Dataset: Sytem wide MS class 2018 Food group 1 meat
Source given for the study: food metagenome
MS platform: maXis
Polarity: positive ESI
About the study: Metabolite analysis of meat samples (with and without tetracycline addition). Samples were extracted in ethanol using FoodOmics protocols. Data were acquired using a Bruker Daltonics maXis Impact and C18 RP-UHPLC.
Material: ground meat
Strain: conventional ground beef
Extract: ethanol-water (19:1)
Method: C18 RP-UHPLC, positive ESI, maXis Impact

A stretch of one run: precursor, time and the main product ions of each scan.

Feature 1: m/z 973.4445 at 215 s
large [> 20 %] at m/z 342.1293	441.1964	684.2808	685.2834	797.3638	798.3662	898.4092	973.4484.
small [≤ 20 %] at m/z 457.1573	554.2800	567.1951	585.2081	666.2680	730.3549.

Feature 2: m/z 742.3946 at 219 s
large [> 20 %] at m/z 742.3922.
small [≤ 20 %] at m/z 86.0972	102.0534	129.1008	147.1138	197.1264	225.1193	259.0916	260.1961	326.1677	354.1638	389.2361	483.2060	610.3192.

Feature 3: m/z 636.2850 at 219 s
large [> 20 %] at m/z 185.0907	213.0859	265.1169	344.1797.
small [≤ 20 %] at m/z 70.0649	116.0689	136.0747	169.1317	197.1265	213.1219	247.1255	266.1194	293.1115	345.1829.

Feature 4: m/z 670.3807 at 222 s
large [> 20 %] at m/z 183.1485	211.1426	300.1899	301.1940	373.2155	421.7428	423.2208	520.2769	648.3681	649.3724.
small [≤ 20 %] at m/z 70.0643	195.1118	203.1371	226.1540.

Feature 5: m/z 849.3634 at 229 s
large [> 20 %] at m/z 216.0966	244.0916	343.1602	344.1468	472.2022	587.2286	700.3131	849.3643.
small [≤ 20 %] at m/z 229.1174	245.0797	358.1612	588.2324	672.3185	701.3160.

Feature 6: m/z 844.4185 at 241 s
large [> 20 %] at m/z 337.2233	644.3384	645.3409.
small [≤ 20 %] at m/z 155.0809	183.1465	280.1273	338.2285	365.2156	434.2423	479.2645	480.2437	490.2638	646.3505	844.4224.

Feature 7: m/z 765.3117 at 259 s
large [> 20 %] at m/z 229.0643	257.0583	386.1009	469.1382	470.1415	487.1482	582.2206.
small [≤ 20 %] at m/z 187.1428	215.1391	442.1286	459.1548	488.1503	583.2244	600.2342.

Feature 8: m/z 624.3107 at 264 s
large [> 20 %] at m/z 622.0288.
small [≤ 20 %] at m/z 393.9705	475.9933	477.9886	540.0051	558.0151.

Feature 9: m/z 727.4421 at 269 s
large [> 20 %] at m/z 129.1019	201.1218	229.1182	244.1292	270.1078	654.9103	727.4413.
small [≤ 20 %] at m/z 147.0765	226.1203	260.1603	288.2049	571.3153	617.3459	654.4099.

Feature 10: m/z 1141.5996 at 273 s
large [> 20 %] at m/z 328.1876	457.2661	458.2684	572.2891	685.3412	881.4620	1141.6021.
small [≤ 20 %] at m/z 197.1275	326.1724	441.1968	441.2717	570.3128	686.3460	1010.5063.

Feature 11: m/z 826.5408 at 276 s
large [> 20 %] at m/z 186.1245	214.1182	312.2290	327.2032	328.2056	426.2703	427.2755	525.3400	526.3401	624.4096	737.4982.
small [≤ 20 %] at m/z 213.1594	607.3823	625.4144.

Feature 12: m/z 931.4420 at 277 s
large [> 20 %] at m/z 211.1435	342.2381	443.1409	489.3095	562.2150	590.2103	591.2145	931.4436.
small [≤ 20 %] at m/z 183.1490	213.0864	328.1185	343.2406	444.1423	563.2202.

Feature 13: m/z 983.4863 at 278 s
large [> 20 %] at m/z 983.4837.
small [≤ 20 %] at m/z 110.0718	285.1338	416.2321	417.2362	531.2564	677.3266	678.3278	705.3210	706.3210	824.3939	852.3922	853.3901	965.4791.

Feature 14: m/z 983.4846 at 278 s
large [> 20 %] at m/z 705.3219	983.4843.
small [≤ 20 %] at m/z 110.0715	201.1227	253.0925	416.2257	531.2571	677.3297	678.3229	706.3276	707.2902	824.3915	852.3848	853.3973.

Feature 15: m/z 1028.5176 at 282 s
large [> 20 %] at m/z 245.0768	469.1943	598.2347	599.2374	711.3180	712.3254	810.3839	811.3929.
small [≤ 20 %] at m/z 356.1093	358.1620	374.1194	570.2490	580.2289	600.2463.

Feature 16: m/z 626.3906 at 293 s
large [> 20 %] at m/z 623.0315	624.0347.
small [≤ 20 %] at m/z 476.9943	477.9906	478.9897	541.0082	542.0110	559.0174	622.0270.

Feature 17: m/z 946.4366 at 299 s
large [> 20 %] at m/z 120.0804	276.1337	277.1190	334.1386	377.1829	405.1763	490.2674	518.2596.
small [≤ 20 %] at m/z 390.2040	406.1855	519.2641	665.3286	780.3546	946.4397.

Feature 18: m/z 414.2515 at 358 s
large [> 20 %] at m/z 196.0829	219.1742	220.1772.
small [≤ 20 %] at m/z 169.0710	203.1422	372.1526	390.1773.

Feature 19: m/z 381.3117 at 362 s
large [> 20 %] at m/z 363.3000	381.3124.
small [≤ 20 %] at m/z 195.1866	196.1842	265.1899	283.2001	364.3069.

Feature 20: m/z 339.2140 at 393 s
large [> 20 %] at m/z 209.2010	337.2853.
small [≤ 20 %] at m/z 179.1536	207.1491	210.1999	225.1592	226.1648	319.2753	320.2751.

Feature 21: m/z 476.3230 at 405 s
large [> 20 %] at m/z 169.0717	195.0738	196.0822	337.2743.
small [≤ 20 %] at m/z 107.0868	133.1009	139.0641	170.0768	180.0509	197.0857	245.2282	263.2380	306.2776	338.2762.

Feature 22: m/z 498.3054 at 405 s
large [> 20 %] at m/z 217.0568	337.2742	457.2325.
small [≤ 20 %] at m/z 120.9688	184.0729	195.0031	196.0797	218.0646	361.2737	377.2644	439.2201	458.2366	473.1955	498.3013.

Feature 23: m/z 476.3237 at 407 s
large [> 20 %] at m/z 169.0715	195.0755	196.0824.
small [≤ 20 %] at m/z 95.0844	104.1070	124.9992	133.0994	139.0598	147.1146	181.0276	184.0722	197.0857	245.2256	337.2733.

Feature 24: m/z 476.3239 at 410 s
large [> 20 %] at m/z 169.0710	195.0750	196.0826.
small [≤ 20 %] at m/z 95.0848	97.1024	104.1061	124.9983	139.0610	147.1185	184.0729	194.0674	197.0836	263.2385	337.2754.

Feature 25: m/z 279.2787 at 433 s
large [> 20 %] at m/z 279.2798.
small [≤ 20 %] at m/z 83.0853	93.0702	95.0851	96.0652	107.0870	109.1012	119.0830	133.1013	135.1183	137.1328	147.1187	161.1278	184.0747.

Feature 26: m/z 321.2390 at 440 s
large [> 20 %] at m/z 319.3108.
small [≤ 20 %] at m/z 110.0834	123.0910	124.0933	321.2397.

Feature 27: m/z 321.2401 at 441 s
large [> 20 %] at m/z 319.3111.
small [≤ 20 %] at m/z 110.0848	123.0909.

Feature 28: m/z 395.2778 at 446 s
large [> 20 %] at m/z 395.2762.
small [≤ 20 %] at m/z 392.3311	393.3467.

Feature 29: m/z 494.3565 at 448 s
large [> 20 %] at m/z 104.1066	125.0003	169.0712	184.0722	353.3050	354.3072	494.3599.
small [≤ 20 %] at m/z 95.0859	181.0263	185.0796	240.1009	252.2694	322.3096	323.3116.

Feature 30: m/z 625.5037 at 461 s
large [> 20 %] at m/z 323.2562	325.2354	622.0295.
small [≤ 20 %] at m/z 322.2281	322.7281	324.2592	326.2386	393.9698	455.9869	475.9950	477.9915	540.0064	558.0157	623.0321.
